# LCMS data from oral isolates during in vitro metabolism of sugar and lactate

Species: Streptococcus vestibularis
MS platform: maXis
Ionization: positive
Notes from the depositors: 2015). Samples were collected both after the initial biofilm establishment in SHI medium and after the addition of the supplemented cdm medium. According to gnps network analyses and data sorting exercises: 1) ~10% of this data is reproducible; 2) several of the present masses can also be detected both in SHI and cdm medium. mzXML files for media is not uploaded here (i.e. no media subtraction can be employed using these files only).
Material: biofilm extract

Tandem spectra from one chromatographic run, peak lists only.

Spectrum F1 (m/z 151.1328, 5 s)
m/e|RA
135.1046|1.000
134.0957|0.247
136.1068|0.201
151.1300|0.170
120.0806|0.116
106.0657|0.058
132.0059|0.047

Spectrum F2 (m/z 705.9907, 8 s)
m/e|RA
644.0077|1.000
599.9501|0.137
645.0026|0.120
685.9781|0.112
690.0172|0.097
335.1086|0.096
291.9253|0.094
643.9277|0.094
528.0569|0.092
582.9958|0.092
540.0004|0.087
559.7209|0.087
620.0082|0.087
622.0396|0.084
393.9691|0.081
135.0015|0.079
533.9412|0.079
520.4745|0.078
619.7159|0.078
639.1125|0.076
641.0007|0.076
646.0195|0.076
666.3796|0.076
260.9756|0.073
595.8381|0.069
618.6759|0.068
666.9962|0.068
451.8149|0.066
703.1800|0.066
453.9240|0.059
520.8060|0.059
346.8717|0.058
538.0044|0.058
582.9045|0.058
475.9796|0.054
582.0172|0.053

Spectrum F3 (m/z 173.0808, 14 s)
m/e|RA
116.0690|1.000
130.0979|0.513
132.0017|0.319
158.0958|0.282
131.0308|0.265
112.9547|0.221
150.0258|0.215
167.0955|0.208
152.9479|0.188
90.9812|0.181
139.0527|0.181
147.0859|0.168
113.9448|0.164
116.9900|0.158
129.9351|0.158
154.0331|0.154
157.1108|0.154
157.0809|0.144
105.0317|0.128
132.9606|0.114
136.9696|0.111
118.0644|0.107

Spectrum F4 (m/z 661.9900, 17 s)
m/e|RA
659.9857|1.000
365.1085|0.094
513.1253|0.079
514.1165|0.076
479.0504|0.070
381.0781|0.069
320.0429|0.061
537.6495|0.052
363.0841|0.052
447.0563|0.047
192.0202|0.047
381.0366|0.047
528.1184|0.046
383.0710|0.046
235.0618|0.045
148.0627|0.044
295.9689|0.043
492.6972|0.041

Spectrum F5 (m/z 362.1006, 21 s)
m/e|RA
203.0527|1.000
145.0488|0.801
127.0390|0.719
163.0607|0.704
115.0413|0.694
281.0680|0.689
272.0669|0.464
163.0767|0.424
140.0258|0.418
226.9853|0.408
210.0491|0.403
286.0520|0.393
290.0783|0.383
179.9680|0.373
97.0327|0.352
180.0908|0.352
215.9656|0.352
300.1256|0.347
325.1326|0.347
158.9946|0.342
200.0435|0.337
157.1006|0.332
113.9850|0.326
155.9777|0.326
219.0061|0.316
138.0264|0.311
191.0421|0.311
214.9867|0.311
272.9572|0.311
337.9194|0.311
174.0373|0.306
152.9872|0.301
275.0171|0.301
205.9904|0.296
235.9987|0.296
338.9775|0.296

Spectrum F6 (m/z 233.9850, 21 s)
m/e|RA
110.0696|1.000
179.9675|1.000
177.9926|0.908
133.9653|0.899
115.9642|0.872
116.9619|0.807
161.0265|0.697
191.0452|0.661
211.0396|0.661
174.0425|0.642
120.0621|0.633
114.9730|0.624
151.9740|0.624
152.0483|0.624
170.9960|0.615
134.9749|0.587
162.9664|0.587
189.0070|0.587
103.0403|0.569
165.0025|0.569
191.0247|0.560
92.9680|0.550
137.0230|0.550
176.9796|0.550
143.9576|0.542
155.0173|0.542
158.9745|0.542
195.0126|0.542
95.0597|0.523
161.9619|0.523
162.0937|0.523
192.0502|0.523
213.0043|0.514
200.0472|0.504
191.0806|0.495
215.0307|0.495

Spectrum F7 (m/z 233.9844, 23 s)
m/e|RA
110.0704|1.000
190.9624|0.355
162.1035|0.277
206.9928|0.211
160.9904|0.192
100.9340|0.177
166.0550|0.176
193.0009|0.166
158.0124|0.154
144.9591|0.151
191.0219|0.146
151.9859|0.138
100.9920|0.133
161.9600|0.128
116.9605|0.124
112.0302|0.113
168.9901|0.113
219.0196|0.113
119.0177|0.111
135.9651|0.111
190.9926|0.111
163.1120|0.109
191.0389|0.109
195.0070|0.109
111.0151|0.108
175.9749|0.108
166.9609|0.106
115.9653|0.104
130.0514|0.103
215.0015|0.103
207.1243|0.099
209.0495|0.099
119.0850|0.098
175.9934|0.096
113.9670|0.095
119.0025|0.095

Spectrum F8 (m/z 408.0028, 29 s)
m/e|RA
307.9817|1.000
290.9792|0.971
172.9529|0.701
161.9593|0.609
159.9466|0.503
149.0205|0.438
289.9720|0.420
143.9496|0.418
144.9571|0.382
190.9628|0.330
310.9908|0.317
162.9679|0.281
193.0056|0.261
308.9853|0.256
288.0744|0.236
156.9771|0.234
292.9906|0.234
174.9526|0.216
275.0084|0.216
174.9883|0.202
325.9962|0.202
207.9691|0.191
205.1171|0.187
272.9706|0.182
252.0920|0.173
288.0345|0.171
102.9484|0.169
247.0896|0.162
213.9522|0.153
205.9750|0.151
100.9679|0.148
182.9812|0.148
132.1012|0.146
170.0071|0.146
196.0477|0.146
223.0733|0.146

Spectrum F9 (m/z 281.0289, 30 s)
m/e|RA
162.9969|1.000
181.0102|0.592
149.0247|0.381
263.0148|0.364
206.0789|0.154
135.0010|0.140
92.9929|0.137
175.0231|0.137
182.0080|0.137
218.0117|0.135
260.9881|0.133
110.9710|0.131
153.0194|0.129
227.9998|0.129
246.0117|0.129
246.9959|0.129
261.1360|0.129
244.1299|0.127
176.0858|0.125
215.0131|0.125
235.9898|0.125
121.9931|0.123
153.1225|0.120
163.1442|0.120
265.2201|0.120
164.9660|0.116
152.9748|0.114
198.0871|0.114
221.0843|0.114
247.0773|0.114
132.1002|0.112
198.0059|0.112
245.9243|0.112
125.0966|0.110
152.0188|0.110
222.1450|0.110

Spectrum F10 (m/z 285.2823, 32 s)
m/e|RA
155.0807|1.000
152.0559|0.945
135.0315|0.313
127.0861|0.285
110.0359|0.266
132.1015|0.254
285.2798|0.169
227.0783|0.167
256.0749|0.163
236.1246|0.159
164.9925|0.152
169.0226|0.150
239.0276|0.142
160.0202|0.140
156.0821|0.135
206.0821|0.135
128.0431|0.131
247.0368|0.129
242.1936|0.127
283.0811|0.127
247.2339|0.125
269.0096|0.125
257.9909|0.123
266.1384|0.118
241.0410|0.116
131.0603|0.114
156.9810|0.114
275.0540|0.114
110.9711|0.112
193.0054|0.106
211.0426|0.106
265.0940|0.106
172.0529|0.104
241.0831|0.104
153.0496|0.102
269.1990|0.102

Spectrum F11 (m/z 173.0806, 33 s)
m/e|RA
173.0784|1.000
146.0625|0.120
110.9757|0.086
118.0665|0.082
161.0262|0.082
130.0647|0.076
111.0466|0.073
99.0257|0.071
147.0641|0.071
150.0159|0.071
100.9920|0.070
165.0002|0.070
128.9817|0.067
152.9601|0.065
126.0959|0.061
156.9635|0.061
129.1015|0.056
143.0303|0.056
112.9928|0.055
155.0780|0.055
115.9611|0.053
157.0608|0.053
131.0034|0.048
128.0499|0.043
103.0493|0.034

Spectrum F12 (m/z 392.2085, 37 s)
m/e|RA
320.1772|1.000
320.6760|0.685
171.0758|0.286
145.0595|0.263
127.0877|0.241
321.1817|0.197
244.1641|0.151
226.1177|0.143
363.6906|0.139
149.0243|0.136
226.1516|0.126
301.1871|0.126
310.1092|0.122
101.1160|0.118
156.0846|0.110
173.0934|0.110
321.6860|0.110
337.9890|0.104
325.1489|0.103
285.9444|0.101
155.0842|0.100
347.9881|0.097
143.0819|0.096
236.1949|0.096
240.1045|0.096
183.9761|0.092
191.0752|0.092
340.1511|0.092
329.0520|0.090
362.6880|0.090
193.0613|0.089
292.0612|0.089
153.1078|0.087
269.9341|0.087
308.9958|0.087
353.0030|0.087
